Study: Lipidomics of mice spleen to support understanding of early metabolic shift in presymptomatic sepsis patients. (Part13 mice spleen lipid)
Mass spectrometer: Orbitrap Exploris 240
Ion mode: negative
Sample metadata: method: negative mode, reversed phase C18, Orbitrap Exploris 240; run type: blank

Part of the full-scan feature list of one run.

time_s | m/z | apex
737 | 254.917 | 2.5e4
737 | 755.762 | 2.3e4
738 | 712.773 | 2.8e4
738 | 212.929 | 2.7e4
739 | 309.174 | 3.2e4
739 | 211.831 | 2.3e4
739 | 275.906 | 2.2e4
740 | 322.873 | 2.5e4
740 | 258.819 | 2.3e4
740 | 436.817 | 2.6e4
740 | 562.814 | 2.2e4
740 | 655.823 | 2.2e4
741 | 634.822 | 2.9e4
741 | 326.904 | 2.8e4
742 | 429.877 | 2.9e4
743 | 222.811 | 3.8e4
743 | 324.882 | 3.0e4
743 | 359.973 | 2.4e4
743 | 522.195 | 2.2e4
744 | 411.881 | 2.2e4
745 | 626.253 | 2.2e4
745 | 582.880 | 2.2e4
745 | 284.899 | 2.1e4
746 | 565.281 | 3.1e4
746 | 687.773 | 2.9e4
746 | 214.783 | 3.3e4
746 | 514.833 | 3.0e4
746 | 630.805 | 2.2e4
747 | 211.949 | 2.5e4
747 | 280.941 | 2.4e4
748 | 202.940 | 2.5e4
748 | 356.923 | 5.2e4
748 | 625.803 | 2.8e4
748 | 560.885 | 2.4e4
749 | 393.171 | 2.7e4
749 | 201.848 | 2.4e4
749 | 306.909 | 2.3e4
752 | 582.819 | 2.2e4
752 | 253.827 | 2.2e4
752 | 315.965 | 2.5e4
752 | 410.812 | 2.4e4
752 | 429.877 | 2.3e4
752 | 482.810 | 2.3e4
752 | 680.756 | 2.2e4
752 | 336.931 | 2.1e4
754 | 300.004 | 2.2e4
754 | 836.778 | 3.4e4
754 | 460.875 | 2.8e4
754 | 684.827 | 2.4e4
754 | 702.809 | 2.1e4
755 | 298.156 | 2.9e4
756 | 379.935 | 2.6e4
756 | 388.874 | 2.7e4
757 | 242.852 | 4.6e4
757 | 495.845 | 2.4e4
757 | 291.884 | 2.4e4
757 | 504.864 | 2.3e4
757 | 273.918 | 2.1e4
758 | 267.847 | 2.5e4
758 | 353.200 | 2.1e4
758 | 254.917 | 2.5e4
759 | 492.831 | 3.0e4
759 | 424.843 | 2.9e4
759 | 728.811 | 2.2e4
760 | 650.794 | 2.8e4
760 | 370.886 | 2.7e4
760 | 306.858 | 2.5e4
762 | 514.833 | 3.1e4
762 | 354.913 | 2.7e4
762 | 212.947 | 2.1e4
762 | 278.828 | 5.0e4
762 | 576.802 | 3.1e4
762 | 774.745 | 2.7e4
762 | 233.155 | 2.3e4
762 | 706.759 | 2.3e4
763 | 687.774 | 2.8e4
763 | 718.785 | 2.8e4
763 | 432.857 | 2.7e4
763 | 275.906 | 2.3e4
763 | 256.822 | 2.3e4
763 | 304.925 | 2.2e4
764 | 712.775 | 2.2e4
764 | 631.818 | 2.1e4
765 | 323.900 | 2.3e4
765 | 250.981 | 2.2e4
766 | 554.869 | 4.8e4
766 | 439.889 | 2.1e4
766 | 550.798 | 2.1e4
766 | 588.820 | 3.8e4
766 | 716.777 | 2.8e4
767 | 216.780 | 2.4e4
767 | 541.839 | 2.2e4
767 | 424.843 | 2.2e4
768 | 427.858 | 3.8e4
768 | 768.792 | 3.3e4
768 | 774.808 | 3.2e4
768 | 452.845 | 2.2e4
768 | 722.795 | 3.4e4
768 | 305.216 | 2.1e4
769 | 208.936 | 2.2e4
